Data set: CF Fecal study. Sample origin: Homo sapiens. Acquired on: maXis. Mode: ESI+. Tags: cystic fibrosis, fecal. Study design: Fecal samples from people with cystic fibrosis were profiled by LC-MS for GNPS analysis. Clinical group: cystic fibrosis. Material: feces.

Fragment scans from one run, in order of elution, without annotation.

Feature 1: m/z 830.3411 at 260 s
180.1024[100];303.1717[44];530.1880[13];403.0945[12];304.1737[12];830.3373[11];181.1025[9];528.1803[9];529.1794[7];404.0973[5];305.1800[5];138.0918[4];166.0861[4];572.2032[3];405.0984[3];828.3961[3];259.1820[3];124.0737[3];243.1380[3];301.1594[3];344.1681[3]

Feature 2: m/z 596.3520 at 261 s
345.1812[100];344.1725[56];593.3311[37];470.2648[37];596.3517[35];594.3355[25];343.1655[24];346.1836[19];166.0860[10];471.2683[8];285.1594[4];180.1016[4];126.0912[3];468.2471[2];469.2531[2]

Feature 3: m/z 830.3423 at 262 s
180.1016[100];303.1718[34];830.3472[24];528.1744[17];304.1774[12];403.0963[12];181.1032[10];593.3356[8];529.1775[8];301.1549[7];434.2304[7];569.2460[7];405.1052[7];530.1913[7];179.9178[6];259.1806[6];531.1914[5];391.0965[5];159.0940[4];306.1847[4];343.1689[4]

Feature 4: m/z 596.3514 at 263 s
345.1794[100];344.1722[41];596.3493[34];470.2650[32];593.3301[25];346.1827[17];343.1642[17];594.3344[17];166.0863[10];471.2675[8];180.1004[6];126.0910[4];285.1577[3];178.0829[3];347.1881[2];303.1702[2];469.2588[2];286.1628[2]

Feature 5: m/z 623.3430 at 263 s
393.9709[100];591.3160[97];540.0016[94];455.9887[83];475.9968[81];467.2404[77];180.0991[75];466.2321[74];331.9548[61];299.1406[60];415.9719[53];457.9779[46];413.9760[45];343.1731[45];558.0129[42];592.3203[40];477.9886[40];289.9408[37];344.1742[37];329.9600[35];351.9639[34];268.9884[34]

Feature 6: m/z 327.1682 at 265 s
327.1677[100];202.0843[10];184.0735[5];285.2798[5];284.1654[5]

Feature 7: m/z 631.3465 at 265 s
327.1685[100];328.1707[19];202.0831[13];203.0866[2];329.1732[2]

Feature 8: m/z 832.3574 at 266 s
180.1019[100];303.1696[35];305.1833[17];403.0931[16];181.1056[14];530.1921[14];832.3547[12];304.1750[9];528.1801[9];531.1965[8];327.1643[6];529.1791[6];405.1034[5];207.1130[5];124.0745[5];229.1495[4];343.1656[4];828.4355[4];136.1217[4];365.2122[3];531.3219[3];166.0890[3]

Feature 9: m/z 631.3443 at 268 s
327.1676[100];328.1710[25];202.0842[17];329.1698[4];147.0653[4];148.0725[4];300.0674[2];156.0738[2];203.0880[2];344.0539[2];204.0962[2];629.2318[2]

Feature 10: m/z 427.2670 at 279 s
427.2660[100];355.2631[21];356.2628[10];375.2351[9];241.1953[8];425.2531[8];303.1685[8];166.0884[8];206.1242[8];344.1644[6];373.2775[6];107.0842[6];280.1702[5];199.1483[5];185.1283[5]

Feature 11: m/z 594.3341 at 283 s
591.3163[100];592.3191[82];299.1354[67];466.2329[66];343.1640[59];344.1696[54];467.2368[34];133.0647[30];300.1409[24];345.1759[21];263.1069[18];180.1032[18];594.3344[18];281.1171[12];133.0835[11];406.2155[10];333.1781[8];301.1571[8];468.2386[7];346.1851[7];177.1162[7];439.2025[7]

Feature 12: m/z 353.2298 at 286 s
353.2292[100];336.2565[11];147.1147[11];351.2090[8];131.0855[7];159.1153[6];119.0842[5];165.0949[4];288.0125[4];121.1015[4];148.1086[4];133.1031[4];199.1481[4]

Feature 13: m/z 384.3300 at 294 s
365.3163[100];366.3182[31];348.2889[14];367.3231[5];349.2906[4];384.3263[2]

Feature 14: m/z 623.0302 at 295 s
540.0038[100];623.0323[100];477.9929[48];475.9948[37];393.9745[33];331.9533[32];413.9755[28];353.9569[27];269.9310[27];274.9308[25];558.0140[23];180.1022[23];415.9736[21];541.0238[19];607.3035[18];478.9916[18];291.9325[17];333.9397[16];354.9478[15];228.9046[14];457.9818[14];292.9229[13]

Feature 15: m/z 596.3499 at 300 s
301.1553[100];180.1021[65];302.1574[45];303.1689[29];305.1845[20];181.1043[14];593.3302[10];304.1720[10];594.3367[7];273.1600[7];306.1879[5];344.1707[4];289.1566[3];345.1799[3];468.2410[3];214.1446[3];469.2536[2]

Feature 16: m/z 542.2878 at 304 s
162.1121[100];542.2882[37];163.1152[11];483.2208[8];95.0845[8];501.2679[7];343.1505[7];166.0876[7];403.3157[6];525.3105[5];121.0992[5];221.1322[5];353.2431[5];539.3369[4]

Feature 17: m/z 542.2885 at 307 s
162.1126[100];542.2901[16];163.1154[10];483.2130[10];381.1819[2];340.1674[2]

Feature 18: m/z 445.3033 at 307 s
445.3037[100];148.0591[11];409.2753[11];429.3000[9];361.1308[8];443.2095[8];130.0493[8];411.3289[7];427.3169[7];171.1152[6];239.1810[6];427.2807[6];159.1139[6];181.0881[6];227.1854[5]

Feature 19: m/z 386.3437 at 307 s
367.3321[100];368.3340[27];386.3448[21];351.3048[13];350.3060[11];369.3402[5];367.2714[4];122.1047[3];109.0987[3];121.1003[3];180.1046[3]

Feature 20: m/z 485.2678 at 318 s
162.1131[100];485.2683[20];163.1169[7];426.1942[5];324.1622[4];103.0389[4];342.1733[3];278.1517[3];483.3140[3];229.1936[3];427.1974[3];107.0875[3];467.3131[2];444.0713[2]

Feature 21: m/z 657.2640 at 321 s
657.2617[100];242.0229[46];353.0917[40];375.1040[28];355.0899[27];373.0995[24];180.1007[23];244.0201[21];532.1785[19];371.0921[17];365.0896[16];407.0979[14];383.0917[14];356.1052[11];248.0377[11];478.1675[10];410.1053[10];357.0981[10];363.1060[10];313.0807[9];374.1117[9];385.0818[9]

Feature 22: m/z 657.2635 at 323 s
655.2480[100];353.0923[39];242.0235[34];530.1691[30];355.0957[30];244.0221[21];371.0920[20];180.1022[19];407.0923[15];409.0917[15];367.0835[14];532.1683[13];365.0845[13];533.1714[13];531.1747[12];354.0928[12];373.0974[11];166.0885[10];309.0921[9];186.0856[9];285.1576[9];476.2418[9]

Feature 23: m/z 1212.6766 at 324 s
615.3164[100];616.3179[52];313.1533[28];617.3262[24];619.3458[23];325.1536[13];315.1670[8];314.1556[7];618.3315[7];620.3489[7];202.0847[5];326.1558[5];327.1687[3]

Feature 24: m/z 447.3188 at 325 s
447.3191[100];413.3015[22];430.3156[8];133.1002[8];154.0491[8];159.1183[8];105.0691[5];429.3017[5];169.0966[5]

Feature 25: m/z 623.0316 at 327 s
623.0294[100];540.0048[79];393.9706[62];475.9987[47];351.9581[43];477.9901[40];558.0229[31];413.9738[30];125.9923[29];331.9521[24];243.9388[20];248.9784[20];414.9809[20];559.0118[20];541.2842[19];411.9796[18];455.9830[18];332.9357[18];269.9379[18];289.9393[17];457.9867[16];270.9766[16]

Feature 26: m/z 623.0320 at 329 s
540.0049[100];623.0316[82];477.9863[41];331.9541[39];475.9949[31];393.9742[30];558.0114[28];455.9849[23];413.9767[23];351.9675[21];248.9178[19];288.9301[18];354.9335[17];180.1025[17];541.0051[17];289.9420[16];591.3066[16];301.1539[15];415.9668[14];457.9746[14];621.4215[14];168.0026[14]

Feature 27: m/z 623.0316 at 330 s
623.0302[100];540.0033[70];393.9692[60];558.0134[47];477.9854[45];415.9643[32];331.9525[32];475.9949[28];351.9612[22];411.9803[22];455.9905[20];274.9306[18];290.9257[17];267.9420[15];371.9641[14];292.9174[14];191.1771[14];621.2044[14];210.9277[14];289.9386[13];291.9452[13];333.9463[12]

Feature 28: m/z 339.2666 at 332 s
337.2342[100];321.2550[11];157.1025[5];225.1670[5]

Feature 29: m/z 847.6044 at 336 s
413.2663[100];457.3284[36];414.2696[21];391.2841[14];453.2007[13];415.2706[9];455.1989[7];454.2101[7];847.6063[7];458.3327[6];309.2491[6];459.3399[6];843.4689[5];455.3202[4];456.1996[4];392.2929[4];213.1653[4];355.2631[3];845.4775[3];457.2568[3];844.4724[3];458.2727[3]

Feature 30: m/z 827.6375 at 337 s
391.2849[100];355.2626[54];309.2574[35];373.2731[32];392.2866[22];337.2531[12];310.2596[10];374.2768[9];356.2657[9];435.2454[6];319.2456[6];357.2730[5];435.3512[5];399.3302[5];393.2956[4];215.1804[4];185.1351[4];401.2989[4];439.2661[4];320.2485[4];418.3430[4];436.3411[4]

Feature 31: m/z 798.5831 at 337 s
391.2850[100];373.2744[63];408.3112[54];355.2643[52];413.2657[41];392.2872[28];309.2577[27];409.3130[14];374.2789[13];356.2668[11];337.2529[8];310.2611[8];605.3980[5];798.5884[5];393.2904[4];401.2503[3];605.8978[3];357.2689[3];338.2555[3];327.2669[2];401.7513[2];215.1789[2]

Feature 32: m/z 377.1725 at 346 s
377.1728[100];313.1575[33];315.1567[13];314.1590[11];229.0615[9];295.1450[9];247.0710[8];285.1442[7];201.0698[7];203.0661[6];313.1999[6];357.2691[6];265.0783[6];339.2705[6];341.1482[6];122.9853[5];200.0611[5];158.0129[5];248.0712[5];323.1455[5];213.1659[5];249.0633[4]

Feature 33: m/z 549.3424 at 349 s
303.1689[100];180.1019[76];259.1800[67];136.1122[55];424.2577[29];304.1730[27];300.1813[24];299.1779[20];260.1837[18];164.0680[13];137.1111[11];124.0736[8];181.1046[8];261.1852[7];549.3426[7];301.2531[7];425.2672[6];305.1781[6];178.0887[5];120.0818[5];502.2843[4];411.9742[4]

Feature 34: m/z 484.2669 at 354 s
299.2578[100];379.2227[54];300.2627[22];155.0118[21];380.2218[19];106.0495[16];173.0188[15];466.2614[12];313.2553[12];484.2654[12];312.2529[11];98.9829[9];301.2634[8];225.2186[7];131.0887[5];186.0142[5]

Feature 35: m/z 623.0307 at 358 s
623.0296[100];540.0059[96];477.9865[58];475.9895[53];558.0170[49];331.9572[47];393.9747[42];455.9871[41];415.9701[33];155.0083[25];351.9598[23];394.9691[22];289.9418[21];395.9649[21];311.9455[20];333.9495[19];204.9740[18];291.9395[18];413.9734[18];309.9571[18];371.9693[17];268.9177[17]

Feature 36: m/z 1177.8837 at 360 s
357.2820[100];785.5945[77];786.5970[64];358.2835[61];787.5980[22];375.2897[20];339.2685[17];359.2849[7];376.2924[5];340.2710[4];357.8983[4];788.5996[4];195.1376[3];243.2111[2];215.1800[2]

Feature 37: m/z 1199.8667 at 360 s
415.2832[100];807.5748[46];416.2857[27];808.5772[20];433.2933[8];809.5799[5];417.2882[4];434.2968[2]

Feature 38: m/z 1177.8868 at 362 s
357.2824[100];785.5947[82];358.2841[79];786.5976[69];375.2898[34];787.5988[27];339.2690[25];359.2856[10];376.2930[8];340.2712[7];357.9000[6];321.2570[4];788.6024[4];243.2105[4];215.1790[3];195.1376[3];229.1935[2];767.5818[2];189.1642[2];175.1479[2];393.2995[2]

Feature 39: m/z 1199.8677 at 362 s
415.2834[100];807.5753[43];416.2857[23];808.5771[22];433.2930[10];809.5782[5];417.2883[3];434.2956[3]

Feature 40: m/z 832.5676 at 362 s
440.2782[100];299.2583[40];441.2804[19];300.2606[8];442.2802[5];422.2657[4];357.2788[4];383.3309[3];379.2232[3];268.2622[3]

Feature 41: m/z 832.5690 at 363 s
440.2775[100];299.2576[39];441.2794[21];300.2623[8];357.2777[5];422.2649[5];442.2782[3];383.3276[3];268.2629[3];216.0634[3];379.2235[2]

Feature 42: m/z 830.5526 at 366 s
440.2781[100];299.2581[42];441.2795[29];300.2595[9];437.1933[9];422.2663[7];155.0115[5];442.2891[5];216.0639[4];443.2808[4];379.2207[3];438.1955[2];383.3233[2];365.3170[2]

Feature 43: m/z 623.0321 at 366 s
623.0319[100];540.0071[79];477.9913[61];455.9872[57];393.9683[49];558.0125[38];331.9518[37];415.9732[37];291.9399[31];269.9392[27];292.9205[27];289.9455[26];329.9594[23];353.9535[22];475.9954[22];333.9468[19];413.9749[19];146.0075[19];351.9594[19];287.9506[18];290.9241[17];310.0053[17]

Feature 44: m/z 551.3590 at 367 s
180.1019[100];259.1794[48];305.1856[24];136.1117[21];181.1045[18];260.1806[10];301.1906[7];306.1875[6];426.2777[6];551.3568[6];126.0922[5];137.1158[4];124.0753[4];302.1945[3];120.0801[2]

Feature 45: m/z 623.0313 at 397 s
623.0295[100];540.0053[52];475.9885[51];413.9722[38];393.9663[32];477.9866[31];415.9763[27];558.0145[27];287.9479[25];331.9533[21];455.9857[21];290.9264[20];234.9780[19];333.9482[19];155.0087[17];373.9682[17];123.9941[17];268.9342[16];245.9377[16];411.9800[16];291.9424[16];351.9622[15]

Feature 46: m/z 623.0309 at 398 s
623.0297[100];540.0019[76];477.9919[73];415.9715[42];393.9705[42];413.9782[37];331.9503[33];211.0355[32];475.9942[29];290.9296[26];457.9746[26];274.9326[26];329.9582[23];558.0118[23];155.0114[22];373.9618[22];287.9468[21];411.9956[21];290.0024[20];291.9431[20];247.9336[19];309.9447[18]

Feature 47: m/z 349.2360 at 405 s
165.0916[100];166.0939[19];137.0982[13];179.1409[4];167.0982[4]

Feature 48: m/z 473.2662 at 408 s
433.2320[100];313.2740[50];449.1987[31];415.2180[22];308.9474[19];434.0938[17];450.2052[14];195.0037[13];176.9945[12];314.2820[12];353.2642[11];434.2370[11];467.2068[11];442.7358[10]

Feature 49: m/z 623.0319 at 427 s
623.0308[100];540.0057[97];393.9673[64];475.9920[46];413.9756[42];477.9890[41];558.0210[40];331.9557[34];311.9410[34];352.9474[33];247.9297[32];415.9666[31];455.9833[31];333.9546[29];351.9602[29];539.2757[28];496.0030[27];349.9617[27];154.9299[26];292.9283[26];337.2744[23];213.9674[22]

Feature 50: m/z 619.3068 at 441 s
619.3068[100];540.0034[49];477.9881[48];413.9780[33];393.9679[27];475.9908[26];455.9864[24];558.0190[21];191.9566[20];617.3842[19];331.9522[18];499.3714[17];287.9451[17];311.9478[17];477.0052[16];269.9349[16];351.9568[15];290.0124[15];310.9949[14];415.9665[12];289.9471[12];248.9795[10]

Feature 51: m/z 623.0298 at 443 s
623.0316[100];540.0072[75];413.9771[50];455.9888[48];331.9512[46];477.9845[44];558.0162[44];289.9436[38];393.9716[38];165.0923[37];475.9932[36];415.9742[35];287.9430[25];166.0962[23];183.9548[22];329.9545[19];247.9339[18];391.9762[15];395.9653[15];371.9604[14];351.9577[14];520.0136[14]

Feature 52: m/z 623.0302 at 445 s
623.0302[100];540.0052[58];393.9688[37];165.0903[28];541.0173[26];415.9732[23];477.9888[23];166.0951[23];558.0117[23];268.9879[22];248.9208[19];455.9832[19];329.9736[18];331.9550[18];351.9590[18];475.9926[16];289.9371[15];288.9285[14];620.4711[13];311.9499[12];411.9822[12];183.9584[11]

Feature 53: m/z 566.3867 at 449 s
165.0906[100];427.3559[54];428.3597[15];166.0952[15];566.3906[10];429.3586[9];163.1122[8];177.0904[8];203.1101[7];205.1223[7];548.3734[7];189.1266[6];345.2785[6];371.2924[6];179.1030[6];358.2931[5];137.0956[4];149.1287[4];109.1030[4]

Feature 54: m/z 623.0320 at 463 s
540.0092[100];623.0278[78];455.9889[38];393.9714[37];558.0129[30];391.9775[26];475.9899[26];477.9909[26];289.9431[22];415.9697[20];359.2912[19];247.9300[16];541.0079[15];331.9561[15];204.9740[15];413.9782[15];243.9472[14];291.9386[14];333.9470[13];351.9597[13];353.9494[13];245.9387[12]

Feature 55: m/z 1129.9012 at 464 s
359.2961[100];753.6042[43];360.2984[28];754.6064[24];341.2848[14];735.5913[7];323.2739[6];755.6078[6];149.1325[5];177.1634[5];249.1860[4];163.1483[4];195.1382[4];736.5949[4];263.2007[4];342.2873[3];361.3009[3];209.1541[3];223.1692[3];245.2263[3];169.1229[3];135.1169[2]

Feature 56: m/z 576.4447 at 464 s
359.2936[100];399.2851[53];341.2836[22];400.2919[20];381.2751[14];360.2965[14];135.1157[13];323.2753[13];149.1321[13];195.1376[11];249.1836[9];191.1795[9];163.1490[8];361.3003[8];181.1221[7];187.1472[7];205.1590[7];245.2254[6];191.1413[6];209.1542[6];401.2836[6];189.1639[5]

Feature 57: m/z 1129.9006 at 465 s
359.2949[100];753.6019[44];360.2978[27];754.6047[22];341.2838[13];735.5927[9];323.2730[6];163.1479[6];755.6050[5];195.1372[5];177.1645[4];209.1533[4];249.1849[4];736.5958[4];149.1323[4];223.1691[4];263.1987[4];361.2997[3];342.2873[3];191.1805[3];169.1212[3];245.2267[3]

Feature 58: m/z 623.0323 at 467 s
623.0301[100];540.0027[92];558.0178[71];455.9846[62];415.9720[40];393.9683[39];477.9877[33];331.9531[29];245.9348[26];413.9751[25];351.9613[22];289.9404[22];541.0140[21];287.9498[20];291.9395[20];337.2390[19];269.9399[18];311.9478[18];246.9250[18];391.9701[17];353.9550[16];204.9706[16]

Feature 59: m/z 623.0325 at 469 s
623.0301[100];540.0065[64];477.9904[42];393.9692[37];455.9851[33];290.9295[30];558.0205[30];309.9548[30];475.9879[21];415.9728[20];373.9666[19];457.9838[18];478.9943[17];125.9952[16];245.9370[16];413.9724[16];333.9440[15];289.9427[14];167.9993[14];329.9581[14];351.9557[14];274.9390[14]

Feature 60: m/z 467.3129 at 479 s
467.3110[100];203.1052[9];409.1818[8];447.2137[8];151.0773[7];419.2594[7];217.1220[7];283.1784[6];464.3158[6]

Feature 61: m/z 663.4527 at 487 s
345.1743[100];663.4509[98];347.1730[57];363.1863[43];343.1605[36];365.1857[25];349.1714[19];279.2306[15];346.1788[15];364.1922[14];381.2000[13];367.1782[12];263.2344[11];329.1660[11];348.1754[10];361.1731[10];245.2294[10];249.0577[10];280.2334[10];121.1026[8];344.1599[8];153.1304[8]

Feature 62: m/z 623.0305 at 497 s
623.0327[100];540.0059[50];393.9709[41];455.9867[40];475.9882[36];413.9712[28];331.9524[27];329.9619[26];351.9588[25];558.0157[24];349.9607[23];416.9726[21];477.9833[21];168.0403[20];274.9329[20];309.9488[19];352.9498[19];289.9440[19];287.9479[19];353.9544[18];290.0041[16];494.0006[16]

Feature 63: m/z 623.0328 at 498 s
540.0090[100];623.0305[89];558.0150[52];477.9897[39];393.9728[36];329.9596[32];455.9842[31];541.0063[29];245.9403[27];287.9464[26];413.9743[22];290.9280[21];475.9917[21];269.9393[20];619.4325[20];352.9440[19];331.9499[17];457.9822[17];289.9592[14];476.9967[14];292.9287[13];191.9628[13]
